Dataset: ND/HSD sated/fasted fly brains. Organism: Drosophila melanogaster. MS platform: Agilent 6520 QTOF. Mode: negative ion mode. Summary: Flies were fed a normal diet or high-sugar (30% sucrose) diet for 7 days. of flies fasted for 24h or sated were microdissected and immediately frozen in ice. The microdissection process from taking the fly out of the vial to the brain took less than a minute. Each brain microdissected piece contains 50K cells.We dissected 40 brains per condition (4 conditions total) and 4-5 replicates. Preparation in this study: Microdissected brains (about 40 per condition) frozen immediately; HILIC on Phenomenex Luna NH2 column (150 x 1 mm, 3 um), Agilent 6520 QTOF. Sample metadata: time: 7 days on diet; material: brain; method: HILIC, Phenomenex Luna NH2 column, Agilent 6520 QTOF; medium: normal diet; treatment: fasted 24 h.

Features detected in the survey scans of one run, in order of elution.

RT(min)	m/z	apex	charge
4.44	355.325	8.4e2	-
4.46	217.029	1.6e3	-
4.46	285.047	9.9e2	-
4.46	465.303	8.9e2	-
4.46	432.280	7.7e2	-
4.48	322.214	7.5e2	-
4.48	421.216	7.4e2	-
4.48	455.251	7.0e2	-
4.48	411.355	6.6e2	-
4.49	397.333	1.1e3	1
4.49	314.169	7.5e2	-
4.51	310.178	9.9e2	-
4.53	361.006	6.9e2	-
4.54	435.314	1.4e3	1
4.54	844.596	7.3e2	-
4.54	425.256	6.7e2	-
4.56	333.131	8.6e2	-
4.56	408.204	6.9e2	-
4.56	377.091	6.6e2	-
4.58	285.045	1.1e3	-
4.58	263.131	8.9e2	-
4.58	338.313	7.4e2	-
4.58	237.114	6.7e2	-
4.58	818.564	6.6e2	1
4.59	208.932	1.2e3	-
4.59	472.120	7.1e2	-
4.61	210.918	1.3e3	-
4.61	119.986	6.8e2	-
4.63	186.973	7.2e2	-
4.64	217.030	1.4e3	-
4.64	335.294	1.2e3	-
4.64	291.198	9.9e2	-
4.64	363.261	7.4e2	-
4.66	471.115	1.6e3	-
4.66	323.182	1.2e3	-
4.66	359.152	9.4e2	-
4.66	452.135	8.6e2	-
4.69	326.313	8.0e2	-
4.71	315.161	9.7e2	-
4.71	250.148	7.7e2	-
4.73	375.125	7.9e2	-
4.74	217.030	1.1e3	-
4.74	487.246	9.6e2	-
4.74	818.573	8.0e2	1
4.76	617.286	1.3e3	-
4.78	285.095	1.9e3	-
4.79	249.022	1.1e3	-
4.79	452.132	1.1e3	-
4.79	132.938	1.0e3	-
4.79	528.110	9.0e2	-
4.79	529.109	7.1e2	-
4.81	717.526	1.2e3	-
4.81	337.206	8.2e2	-
4.81	433.212	7.8e2	-
4.83	157.036	8.2e2	-
4.84	247.044	1.6e3	-
4.86	333.279	1.1e3	-
4.86	549.323	8.0e2	-
4.88	549.316	7.9e2	-
4.88	605.351	7.2e2	-
4.88	395.383	6.4e2	-
4.89	217.027	1.0e3	-
4.89	369.301	7.6e2	-
4.94	381.244	1.5e3	-
4.96	210.921	1.4e3	-
4.96	192.902	9.4e2	-
4.96	157.034	7.2e2	-
4.96	156.951	7.0e2	-
4.96	271.080	6.6e2	-
4.96	296.265	6.6e2	-
4.98	340.326	9.2e2	-
4.99	305.247	2.0e3	1
4.99	247.047	1.3e3	-
4.99	115.076	1.0e3	-
4.99	435.085	6.9e2	-
5.01	209.081	1.2e3	-
5.01	309.170	1.2e3	-
5.01	266.153	6.9e2	-
5.03	292.890	1.1e3	-
5.03	247.136	1.0e3	-
5.03	176.928	6.8e2	-
5.04	376.218	1.9e3	-
5.04	365.257	1.7e3	-
5.04	367.240	7.7e2	-
5.04	330.981	6.6e2	-
5.06	309.174	1.3e3	-
5.06	715.512	9.6e2	-
5.08	401.235	7.4e2	-
5.09	247.043	1.4e3	-
5.11	193.054	1.3e3	-
5.11	120.040	7.9e2	-
5.13	495.176	1.6e3	-
5.13	233.044	1.0e3	-
5.13	177.041	8.3e2	-
5.14	321.370	9.5e2	-
5.16	363.243	1.2e3	-
5.16	969.009	7.7e2	-
5.16	152.035	6.5e2	-
5.16	573.158	6.4e2	-
5.18	378.238	1.7e3	-
